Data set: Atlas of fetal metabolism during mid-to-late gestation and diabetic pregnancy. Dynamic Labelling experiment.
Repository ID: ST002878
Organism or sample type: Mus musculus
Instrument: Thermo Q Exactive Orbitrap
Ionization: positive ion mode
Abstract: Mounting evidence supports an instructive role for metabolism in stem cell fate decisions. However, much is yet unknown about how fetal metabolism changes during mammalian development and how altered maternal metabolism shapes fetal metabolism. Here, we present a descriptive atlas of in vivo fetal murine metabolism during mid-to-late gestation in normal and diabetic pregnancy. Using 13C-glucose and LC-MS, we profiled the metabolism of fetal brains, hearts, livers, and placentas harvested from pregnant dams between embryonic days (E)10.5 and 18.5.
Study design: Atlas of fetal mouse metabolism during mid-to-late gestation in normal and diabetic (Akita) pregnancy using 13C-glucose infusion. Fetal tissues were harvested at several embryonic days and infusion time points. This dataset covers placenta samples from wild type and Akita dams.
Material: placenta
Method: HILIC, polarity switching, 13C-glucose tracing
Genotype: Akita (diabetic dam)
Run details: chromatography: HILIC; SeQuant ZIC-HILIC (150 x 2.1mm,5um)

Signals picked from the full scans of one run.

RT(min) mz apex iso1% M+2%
8.98 422.0343 4.7e4 - -
8.98 730.2346 3.3e4 35 -
8.98 102.1279 3.0e4 - -
8.98 611.0237 2.8e4 24 -
8.98 543.1299 2.4e4 - -
8.98 738.2425 2.3e4 - -
8.98 426.9897 2.0e4 - -
8.98 274.9707 1.2e4 - -
8.98 567.0597 1.2e4 - -
8.98 633.0052 1.0e4 - -
8.98 590.1065 9.9e3 - -
8.98 329.1554 9.2e3 - -
8.98 587.0960 9.0e3 - -
8.98 292.9811 8.0e3 - -
8.98 592.0514 6.0e3 - -
8.98 202.8853 5.4e3 - -
8.98 143.0811 4.4e3 - -
9.04 205.1179 7.4e4 - -
9.04 471.0573 5.1e4 - -
9.04 298.0515 5.0e4 - -
9.04 617.9464 3.2e4 47 -
9.04 465.0492 3.2e4 - -
9.04 212.1055 2.8e4 - -
9.04 261.1545 2.5e4 - -
9.04 706.2232 1.8e4 - -
9.04 493.0393 1.7e4 - -
9.04 445.1630 1.3e4 - -
9.04 330.0716 1.3e4 - -
9.04 144.9926 1.1e4 - -
9.04 201.0979 1.1e4 - -
9.04 216.0657 9.4e3 - -
9.04 277.0940 6.6e3 - -
9.04 823.9240 6.5e3 - -
9.04 157.0855 4.5e3 - -
9.10 289.1608 4.4e4 - -
9.10 618.0708 3.2e4 - -
9.10 706.0807 2.8e4 - -
9.10 617.8206 2.2e4 55 -
9.10 705.9367 2.2e4 - -
9.10 538.0812 2.1e4 - -
9.10 492.2391 2.0e4 - -
9.10 116.1069 2.0e4 - -
9.10 618.1972 2.0e4 - -
9.10 706.3668 1.9e4 - -
9.10 823.7594 1.5e4 - -
9.10 464.2330 1.4e4 - -
9.10 706.5093 1.3e4 - -
9.10 617.6954 1.3e4 - -
9.10 823.5923 1.0e4 - -
9.10 112.0757 1.0e4 - -
9.10 282.0996 7.0e3 - -
9.10 705.7934 6.8e3 - -
9.10 421.1717 5.5e3 - -
9.15 386.0456 8.8e4 10 -
9.15 408.0276 3.1e4 - -
9.15 145.0968 1.2e4 - -
9.15 265.0551 1.2e4 - -
9.15 430.0093 9.6e3 - -
9.21 127.0388 7.3e4 - -
9.21 98.9844 6.3e4 - -
9.21 243.0731 4.3e4 - -
9.21 304.9997 3.2e4 - -
9.21 133.0587 1.1e4 - -
9.21 333.0568 1.1e4 - -
9.21 326.9815 7.9e3 - -
9.21 424.9579 6.6e3 - -
9.21 369.0218 4.7e3 - -
9.21 133.1009 4.6e3 - -
9.27 175.0821 7.0e4 - -
9.27 225.0150 5.0e4 - -
9.27 207.0048 2.8e4 - -
9.27 953.4924 2.1e4 - -
9.27 140.0104 9.2e3 - -
9.27 794.0750 8.9e3 - -
9.33 681.2095 6.3e4 - -
9.33 291.1539 5.8e4 18 -
9.33 277.1019 5.7e4 - -
9.33 681.0661 5.3e4 - -
9.33 681.3529 5.0e4 - -
9.33 680.9231 4.9e4 - -
9.33 126.0912 4.6e4 - -
9.33 551.9645 4.5e4 - -
9.33 315.1844 3.7e4 14 -
9.33 596.1838 3.6e4 - -
9.33 596.0589 3.5e4 - -
9.33 794.4100 3.4e4 - -
9.33 595.9332 3.1e4 63 -
9.33 953.2918 3.1e4 - -
9.33 953.0915 2.8e4 - -
9.33 596.3097 2.7e4 - -
9.33 143.1175 2.4e4 - -
9.33 191.1021 2.3e4 - -
9.33 952.8919 2.2e4 - -
9.33 680.7794 2.0e4 - -
9.33 794.2426 2.0e4 159 -
9.33 295.1488 1.9e4 - -
9.33 573.9465 1.7e4 - -
9.33 794.7436 1.7e4 - -
9.33 520.2513 1.6e4 - -
9.33 681.6389 1.6e4 - -
